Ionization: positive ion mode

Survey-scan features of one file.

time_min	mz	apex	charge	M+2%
3.46	182.962	5.6e1	-	-
3.49	113.962	1.2e2	-	-
3.49	757.213	5.6e1	-	-
3.50	158.958	1.6e2	-	-
3.54	143.956	2.2e2	-	-
3.55	130.156	7.2e1	-	-
3.57	128.951	5.5e1	-	-
3.58	140.949	7.2e1	-	-
3.59	154.964	7.5e1	-	-
3.59	182.960	6.0e1	-	-
3.59	149.930	5.9e1	-	-
3.62	141.956	1.3e2	-	-
3.63	147.932	7.3e1	-	-
3.64	229.147	5.5e1	-	-
3.64	184.981	1.6e2	-	-
3.64	140.989	1.1e2	-	-
3.64	139.985	7.4e1	-	-
3.67	140.992	8.2e1	-	-
3.68	843.128	1.4e2	1	63
3.68	794.125	1.3e2	-	-
3.68	779.165	1.2e2	1	-
3.68	648.069	9.9e1	-	-
3.68	771.162	9.4e1	-	-
3.68	800.126	9.1e1	-	-
3.68	422.126	7.8e1	-	-
3.68	287.047	7.1e1	-	-
3.68	837.131	6.3e1	-	-
3.68	869.097	6.2e1	-	-
3.68	833.104	5.8e1	1	-
3.68	129.051	5.5e1	-	-
3.69	1229.219	1.1e2	1	79
3.69	649.069	1.1e2	-	-
3.69	197.046	8.3e1	-	-
3.69	836.120	5.7e1	-	-
3.74	491.984	1.7e2	-	-
3.74	493.981	1.0e2	-	-
3.74	481.973	8.4e1	-	-
3.74	507.977	6.9e1	-	-
3.75	479.982	1.4e2	-	-
3.75	157.001	5.9e1	-	-
3.76	225.072	5.7e1	-	-
3.77	489.038	6.6e1	-	-
3.81	469.144	1.9e2	1	-
3.81	263.534	9.0e1	-	-
3.81	101.964	8.0e1	-	-
3.81	140.949	7.6e1	-	-
3.81	308.104	1.8e2	1	-
3.82	233.080	7.1e1	-	-
3.83	182.959	6.2e1	-	-
3.86	149.930	5.7e1	-	-
3.86	334.010	1.5e2	-	-
3.86	538.980	1.3e2	1	-
3.86	382.087	1.0e2	-	-
3.86	452.022	8.9e1	-	-
3.86	877.177	6.4e1	-	-
3.86	219.050	6.3e1	-	-
3.87	532.983	1.7e2	1	-
3.87	431.100	1.0e2	-	-
3.87	269.051	8.1e1	-	-
3.87	398.104	7.0e1	-	-
3.87	415.102	6.9e1	-	-
3.90	322.014	7.3e1	-	-
3.90	225.069	5.5e1	-	-
3.91	207.061	1.4e2	-	-
3.91	140.988	8.9e1	-	-
3.92	530.210	6.5e1	-	-
3.92	291.166	1.8e2	-	-
3.92	611.142	6.8e1	-	-
3.94	489.112	7.1e1	1	-
3.95	409.170	1.1e2	1	-
3.95	440.100	9.7e1	-	-
3.95	176.965	7.4e1	-	-
3.95	425.146	6.4e1	-	-
3.95	189.125	5.9e1	-	-
3.97	147.929	6.2e1	-	-
3.98	117.958	1.6e2	-	-
3.99	379.085	6.0e1	-	-
4.01	125.963	5.9e1	-	-
4.05	145.951	1.0e2	-	-
4.06	757.204	1.1e2	1	-
4.06	149.931	6.1e1	-	-
4.08	334.063	6.0e1	-	-
4.09	383.078	1.3e2	-	-
4.10	554.162	1.8e2	-	-
4.10	303.133	1.6e2	-	-
4.10	218.097	1.5e2	-	-
4.10	337.070	1.3e2	-	-
4.10	169.037	9.0e1	-	-
4.10	354.111	8.2e1	-	-
4.10	335.068	5.8e1	-	-
4.10	376.070	5.8e1	-	-
4.11	207.062	5.8e1	-	-
4.12	665.127	7.4e1	-	-
4.13	663.129	1.4e2	-	-
4.14	424.002	1.9e2	1	50
4.14	709.035	1.8e2	1	-
4.14	338.993	1.7e2	-	-
4.14	211.056	1.6e2	-	-
4.14	140.990	9.4e1	-	-
4.14	420.997	6.5e1	-	-
